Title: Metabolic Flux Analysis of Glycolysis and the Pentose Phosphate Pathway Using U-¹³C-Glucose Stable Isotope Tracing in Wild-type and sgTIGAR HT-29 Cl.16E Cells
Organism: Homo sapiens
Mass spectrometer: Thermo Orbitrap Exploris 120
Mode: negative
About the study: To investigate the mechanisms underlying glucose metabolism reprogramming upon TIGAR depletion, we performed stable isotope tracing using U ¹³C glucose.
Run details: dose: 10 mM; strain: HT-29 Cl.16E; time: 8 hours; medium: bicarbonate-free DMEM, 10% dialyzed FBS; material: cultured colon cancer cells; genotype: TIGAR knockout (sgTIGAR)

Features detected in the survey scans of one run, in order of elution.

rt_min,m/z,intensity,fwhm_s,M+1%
4.17,238.0471,8.1e5,1,-
4.17,159.0024,7.2e5,1,-
4.17,244.1019,7.0e5,1,-
4.17,322.1354,6.8e5,1,-
4.17,161.0456,6.7e5,1,-
4.17,215.0398,5.6e5,1,-
4.17,101.0244,5.2e5,1,-
4.17,114.0561,4.7e5,6,-
4.17,113.0245,4.5e5,1,-
4.17,119.0171,4.5e5,1,-
4.17,85.0295,3.1e5,1,-
4.17,71.0139,2.5e5,1,-
4.17,154.9474,2.4e5,1,-
4.17,206.0105,1.6e6,1,-
4.17,229.0806,8.4e5,1,-
4.17,205.0902,8.1e5,1,-
4.17,112.0517,7.7e5,2,-
4.17,116.9724,6.8e5,1,-
4.17,170.0435,6.3e5,1,-
4.18,622.0811,1.1e6,1,-
4.18,255.0566,9.5e5,1,-
4.18,423.0972,9.0e5,2,-
4.18,724.1089,8.1e5,1,-
4.18,143.9915,7.5e5,1,-
4.18,370.0167,6.6e5,1,-
4.18,806.1120,4.6e5,1,-
4.18,505.1005,1.5e6,2,-
4.18,587.1033,1.4e6,2,-
4.18,540.0778,1.1e6,1,-
4.18,829.0783,1.0e6,1,-
4.18,704.0835,9.9e5,1,-
4.18,669.1070,8.6e5,2,-
4.18,698.0273,8.5e5,2,-
4.18,403.0000,8.3e5,2,-
4.18,410.9873,8.0e5,1,-
4.18,176.0095,6.6e5,2,-
4.18,427.0187,5.6e5,2,-
4.19,118.9695,1.5e6,4,-
4.19,813.0156,1.5e6,4,-
4.19,364.9789,8.9e5,5,-
4.19,751.1097,8.1e5,1,-
4.19,345.0154,6.0e5,2,-
4.19,833.1128,5.8e5,1,-
4.19,76.8974,4.7e5,1,-
4.19,485.0031,1.7e6,1,-
4.20,528.9846,1.5e6,3,-
4.20,772.9969,1.4e6,5,-
4.20,198.9755,1.4e6,4,-
4.20,1020.0841,1.3e6,2,-
4.20,692.9910,1.2e6,4,-
4.20,455.0136,1.1e6,8,-
4.20,610.9879,1.1e6,6,-
4.20,607.0500,9.9e5,3,-
4.20,937.0027,5.5e5,1,-
4.20,701.0224,1.7e6,4,-
4.20,308.0308,7.4e5,2,-
4.20,117.2580,6.1e5,9,-
4.21,537.0167,1.9e6,6,-
4.21,88.6722,9.0e5,8,-
4.21,534.0195,6.2e5,3,-
4.21,891.0250,1.4e6,10,-
4.21,447.0348,1.0e6,10,-
4.21,282.9757,1.2e6,8,-
4.22,1043.5517,1.7e6,3,-
4.22,127.0013,1.4e6,4,-
4.22,211.0013,1.2e6,3,-
4.22,76.2561,8.7e5,7,-
4.22,373.0105,1.5e6,6,-
4.22,106.7838,1.5e6,8,-
4.22,137.7589,7.7e5,3,-
4.22,96.7570,7.6e5,5,-
4.22,158.2599,6.3e5,6,-
4.23,1014.5306,1.6e6,8,-
4.23,879.5454,9.4e5,4,-
4.23,619.0193,1.6e6,8,-
4.23,472.0370,1.0e6,9,-
4.23,978.5850,6.8e5,2,-
4.24,973.5292,1.2e6,8,-
4.24,607.0553,8.9e5,7,-
4.24,446.9816,8.0e5,4,-
4.24,800.0495,1.4e6,5,-
4.24,291.0074,1.2e6,12,-
4.24,365.0315,7.3e5,3,-
4.25,714.9971,1.4e6,6,-
4.25,554.0401,1.9e6,8,-
4.25,124.0016,8.7e5,8,-
4.25,854.9995,8.7e5,6,-
4.26,633.0082,1.7e6,4,-
4.26,469.0117,1.4e6,10,-
4.26,921.0483,8.6e5,8,-
4.26,137.7590,7.2e5,6,-
4.27,740.0029,1.2e6,7,-
4.27,783.0255,5.6e5,4,-
4.28,895.0181,9.0e5,12,-
4.28,920.5473,1.7e6,6,-
4.28,469.0510,1.7e6,5,-
4.28,633.0693,1.5e6,5,-
4.28,283.0286,7.8e5,3,-
4.28,198.9755,7.4e5,7,-
4.29,223.0126,1.1e6,6,-
4.29,1015.0315,8.8e5,4,-
4.30,390.0336,9.8e5,8,-
4.30,387.0047,8.6e5,2,-
4.30,96.7570,6.5e5,4,-
4.30,846.0399,1.7e6,2,-
4.30,986.0118,1.6e6,6,30
4.31,130.0874,5.2e5,21,-
4.31,732.0158,4.7e5,10,-
4.31,928.0424,1.1e6,3,-
4.31,387.0471,7.8e5,5,-
4.31,575.9967,7.6e5,3,-
4.31,528.9848,5.8e5,4,-
4.32,272.0187,1.3e6,2,-
4.32,263.0124,8.5e5,5,-
4.32,145.9655,4.7e5,2,-
4.32,288.0077,4.7e5,2,-
4.32,209.0044,4.2e5,6,-
4.32,201.0575,2.6e5,2,-
4.33,591.0245,8.6e5,10,-
4.33,76.2561,5.3e5,4,-
4.33,328.9845,5.9e5,5,-
4.33,241.0929,4.9e5,5,-
4.34,692.9910,5.1e5,2,-
4.34,904.0087,1.4e6,13,25
4.34,856.0786,4.0e5,2,-
4.35,633.0083,5.5e5,3,-
4.35,718.0130,3.9e5,8,-
4.35,850.0230,7.3e5,5,-
4.36,862.0037,1.1e6,6,60
4.36,387.0048,4.4e5,3,-
4.36,109.4462,2.2e5,3,-
4.36,427.0186,9.9e5,15,-
4.36,855.0007,3.2e5,2,-
4.36,137.7590,2.5e5,1,-
4.37,492.9903,1.6e6,9,-
4.37,985.5098,8.2e5,2,-
4.37,370.0110,3.1e5,2,-
4.37,892.0285,2.2e5,3,-
4.37,410.9872,1.6e6,12,-
4.37,390.0005,6.7e5,2,-
4.37,882.0525,3.3e5,3,-
4.38,485.0032,1.2e6,10,-
4.38,1026.0096,9.0e5,5,-
4.38,780.0010,7.0e5,6,-
4.38,551.0604,6.7e5,3,-
4.38,554.0068,5.8e5,8,-
4.38,423.1121,4.9e5,3,-
4.38,575.9968,3.8e5,4,-
4.38,733.0129,2.3e5,6,-
4.38,509.0216,1.5e6,11,18
4.38,914.9861,6.0e5,5,-
4.38,1026.5117,4.6e5,3,-
4.38,636.0097,4.6e5,10,-
4.38,903.5070,4.5e5,6,-
4.38,1000.9821,2.7e5,6,-
4.39,944.0066,1.3e6,8,-
4.39,305.0351,9.4e5,4,-
4.39,944.5081,7.0e5,3,-
4.39,650.0127,5.9e5,8,-
4.39,823.0075,2.9e5,2,-
4.39,82.1115,2.2e5,4,-
4.39,403.0000,7.5e5,9,-
4.39,697.9979,3.2e5,3,-
4.39,832.9834,7.9e5,5,-
4.39,992.9953,3.0e5,2,-
4.39,659.0011,2.7e5,3,-
4.40,345.0154,1.2e6,15,-
4.40,305.0141,6.1e5,3,-
4.40,918.9797,4.5e5,1,-
4.40,1009.9725,2.0e5,5,-
4.40,335.1478,1.9e5,3,-
4.40,143.9914,1.1e6,5,-
4.40,996.9891,7.0e5,3,-
4.40,955.9875,7.0e5,3,-
4.40,873.9847,6.3e5,4,72
4.40,387.0132,4.4e5,2,-
4.40,1037.9905,4.0e5,4,83
4.40,447.0668,2.4e5,2,-
4.41,956.4886,2.9e5,5,-
4.41,896.0215,2.1e5,4,-
4.41,235.9736,1.9e5,1,-
4.41,486.0067,1.8e5,5,-
4.42,926.9669,7.6e5,8,-
4.42,833.4848,4.2e5,4,-
4.42,114.0561,3.4e5,35,-
4.42,751.4817,3.4e5,4,-
4.42,74.0247,4.6e5,3,-
4.43,791.9817,7.1e5,8,60
4.43,975.9550,1.8e5,4,-
4.43,963.9750,1.7e5,4,-
4.43,141.0132,7.6e5,2,-
4.43,750.9801,5.5e5,7,-
4.43,920.0458,3.6e5,2,-
4.43,938.9468,2.7e5,4,-
4.43,710.4801,2.2e5,3,-
4.43,922.9732,1.8e5,3,-
4.43,910.9923,1.7e5,4,-
4.44,1008.9692,8.9e5,7,-
4.44,934.9534,2.7e5,5,-
4.44,551.0604,2.5e5,2,-
4.44,800.0155,2.1e5,4,-
4.44,299.0062,1.8e5,4,-
4.44,673.0279,1.7e5,4,-
4.44,823.0072,1.7e5,2,-
4.44,143.9914,1.4e6,2,-
4.44,885.9656,5.6e5,5,-
4.44,967.9682,5.6e5,5,-
4.44,886.4666,2.1e5,3,-
4.44,91.0504,9.5e5,5,-
4.44,73.0295,2.9e5,5,-
4.44,915.4875,2.8e5,5,-
4.44,1020.9503,2.2e5,4,68
4.44,246.0417,1.9e5,6,-
4.45,201.0255,1.5e6,15,10
4.45,844.9637,5.3e5,6,-
4.45,979.9489,3.1e5,2,-
4.45,164.0387,2.9e5,3,-
4.45,840.9704,2.4e5,3,-
4.45,680.9576,2.2e5,5,-
4.45,758.9674,2.0e5,4,-
4.45,143.9914,1.7e6,2,-
4.45,672.9705,4.3e5,7,-
4.45,709.9785,3.9e5,2,-
4.45,803.9623,3.2e5,6,-
4.45,927.4683,2.0e5,4,-
4.45,845.4650,1.7e5,5,-
4.46,472.0037,5.0e5,7,-
4.46,836.9762,3.8e5,7,-
4.46,778.9919,3.4e5,8,-
4.46,881.9713,2.5e5,4,-
4.46,235.9736,2.4e5,5,-
4.46,614.9859,2.0e5,7,-
4.46,141.0202,1.3e6,3,-
4.46,112.0517,6.0e5,11,-
4.46,225.9945,5.8e5,9,-
4.46,754.9736,4.3e5,7,-
4.46,762.9608,3.1e5,7,27
4.46,968.4696,2.5e5,4,-
4.46,1032.9302,2.2e5,5,-
4.47,141.0206,6.4e5,4,-
4.47,307.9976,5.7e5,8,-
4.47,856.9438,2.8e5,3,-
4.47,852.9505,1.9e5,5,-
4.47,119.0170,7.2e5,3,-
4.47,146.9659,5.2e5,2,-
4.47,950.9277,1.9e5,3,-
4.48,259.0911,2.0e5,4,-
4.48,143.0218,5.5e5,1,-
4.48,223.0277,4.3e5,4,-
4.48,696.9890,3.3e5,7,-
4.49,119.0170,9.4e5,1,-
4.49,167.0657,2.1e5,8,-
4.49,118.0412,1.9e5,3,-
4.49,161.0456,2.2e5,2,-
4.49,443.1406,2.3e5,2,-
4.50,590.9674,2.1e5,8,-
4.50,506.1363,2.1e5,2,-
4.50,195.0510,8.2e5,1,-
4.52,156.0278,1.5e6,1,-
4.52,119.0170,8.9e5,1,-
4.52,154.9474,5.0e5,3,-
4.52,158.0344,3.5e5,1,-
4.52,76.0314,1.3e6,1,-
4.52,484.0401,6.4e5,3,-
4.52,566.0432,5.9e5,3,16
4.52,648.0463,4.6e5,2,16
4.52,165.0404,4.1e5,2,-
4.52,672.0075,3.8e5,2,19
4.52,754.0105,3.4e5,2,21
4.52,134.0472,3.0e5,10,-
4.52,590.0044,2.7e5,2,-
4.52,836.0139,2.5e5,2,21
4.52,730.0493,2.2e5,2,-
4.53,88.0404,1.2e6,1,-
4.53,320.0340,8.8e5,3,9
4.53,402.0370,8.1e5,3,10
4.53,221.0307,1.1e6,3,6
4.53,171.0387,1.6e6,2,6
4.53,200.0678,4.6e5,1,-
4.53,238.0309,4.6e5,3,-
4.53,139.0434,4.5e5,5,-
4.53,663.0571,3.2e5,2,21
4.53,581.0541,3.2e5,2,-
4.53,135.0299,2.0e5,5,-
4.53,419.0546,1.9e5,2,-
4.53,769.0216,1.9e5,2,-
4.53,687.0183,1.9e5,2,31
4.54,203.0285,1.3e6,4,5
4.54,159.0023,1.2e6,2,-
4.54,173.0454,7.6e5,2,-
4.54,215.0650,5.4e5,2,10
4.54,417.0480,4.0e5,2,-
4.54,499.0511,3.5e5,2,15
4.54,335.0450,3.5e5,2,-
4.54,161.0090,3.1e5,2,-
4.54,322.0408,2.5e5,3,-
4.54,337.0516,2.2e5,2,-
4.54,232.9247,2.1e5,3,-
4.54,77.0154,2.0e5,3,-
4.54,583.0609,1.8e5,2,-
4.54,154.9474,1.4e6,2,-
4.54,196.9943,1.1e6,3,-
4.54,172.9579,9.8e5,3,-
4.54,128.0353,6.0e5,2,-
4.54,178.9837,5.7e5,2,-
4.54,183.0606,4.8e5,4,-
4.54,89.0244,4.8e5,11,-
4.54,134.0473,3.2e5,41,-
4.54,280.0286,2.4e5,3,-
4.55,171.0388,1.5e6,2,6
4.55,170.0572,7.6e5,5,-
4.55,165.0405,7.2e5,3,-
4.55,170.0435,6.1e5,2,-
4.55,248.0533,5.9e5,2,-
4.55,85.0043,4.2e5,15,-
4.55,92.0345,4.0e5,11,-
4.55,146.0652,3.9e5,1,-
4.55,185.0544,3.5e5,2,-
4.55,83.0251,3.5e5,7,-
4.55,250.0600,2.0e5,2,-
4.55,227.0649,1.4e6,1,-
4.55,185.0762,1.9e5,3,-
4.55,124.0074,1.7e5,4,-
4.55,177.0404,1.7e5,3,-
4.56,211.0013,8.0e5,3,5
4.56,286.0488,6.0e5,4,-
4.56,416.1450,3.0e5,4,-
4.56,148.0717,2.5e5,2,-
4.56,242.0759,1.7e6,2,10
4.56,244.0826,6.7e5,2,11
4.56,298.1296,2.4e5,5,-
4.57,256.0915,3.6e5,2,-
4.57,167.0438,1.3e6,2,7
4.57,499.2184,4.4e5,2,-
4.58,109.0408,1.8e6,2,7
4.58,286.1021,1.4e6,3,10
4.58,234.0529,4.4e5,3,-
4.58,231.0369,2.9e5,3,-
4.58,125.0357,2.5e5,3,-
4.58,487.1781,2.0e5,2,-
4.58,149.0753,1.2e6,3,-
4.58,150.0786,7.5e5,2,-
4.58,318.1297,6.3e5,2,-
4.58,413.0530,5.6e5,4,16
4.58,146.0589,4.3e5,3,-
4.58,212.0289,4.2e5,3,-
4.58,101.0720,3.8e5,3,-
4.58,235.0562,3.3e5,3,-
4.58,131.0648,2.4e5,3,-
4.58,369.1222,2.3e5,3,-
4.58,727.1734,1.9e5,2,-
4.58,317.1264,7.0e5,2,-
4.58,316.1230,5.9e5,2,-
4.58,391.0711,5.0e5,4,15
4.58,309.0680,4.2e5,4,13
4.58,477.1190,4.2e5,2,15
4.58,555.0772,3.6e5,4,-
4.58,559.1222,3.5e5,3,-
4.58,233.0495,3.1e5,3,-
4.58,314.1103,3.0e5,2,-
4.58,641.1253,3.0e5,2,-
4.58,723.1281,2.3e5,2,-
4.58,581.1040,2.2e5,2,28
4.58,563.1671,2.0e5,2,29
4.58,481.1642,2.0e5,2,-
4.58,132.0681,1.9e5,2,-
4.59,167.0438,1.4e6,3,-
4.59,322.1133,1.1e6,3,12
4.59,249.0468,5.4e5,4,-
4.59,203.0205,5.3e5,3,-
4.59,395.1159,4.1e5,2,20
4.59,84.0455,3.1e5,3,-
4.59,719.0836,2.0e5,4,-
4.59,91.0504,5.9e5,7,-
4.59,473.0741,4.3e5,4,-
4.59,499.1010,2.5e5,3,-
4.60,155.0656,3.7e5,5,-
4.60,495.0561,4.2e5,4,-
4.60,331.0500,3.6e5,4,-
4.60,577.0593,3.0e5,4,20
4.61,116.9286,6.5e5,5,-
4.61,637.0803,2.9e5,4,-
4.61,743.0449,2.4e5,4,18
4.62,683.0234,1.8e5,3,-
4.63,158.9391,2.1e5,14,-
4.63,223.0200,1.3e6,2,-
4.63,427.0186,2.0e5,4,-
4.63,633.0354,4.3e5,4,19
4.64,738.9998,3.2e5,4,-
4.64,492.9905,3.2e5,4,-
4.64,509.0217,2.4e5,4,13
4.64,821.0028,2.0e5,3,21
4.64,551.0324,6.0e5,4,-
4.64,143.9915,5.8e5,3,-
4.64,574.9935,4.7e5,4,16
4.64,656.9967,4.7e5,4,19
4.64,410.9873,4.1e5,4,-
4.64,672.9706,2.1e5,4,21
4.65,223.0200,1.3e6,4,-
4.65,116.9286,9.0e5,2,-
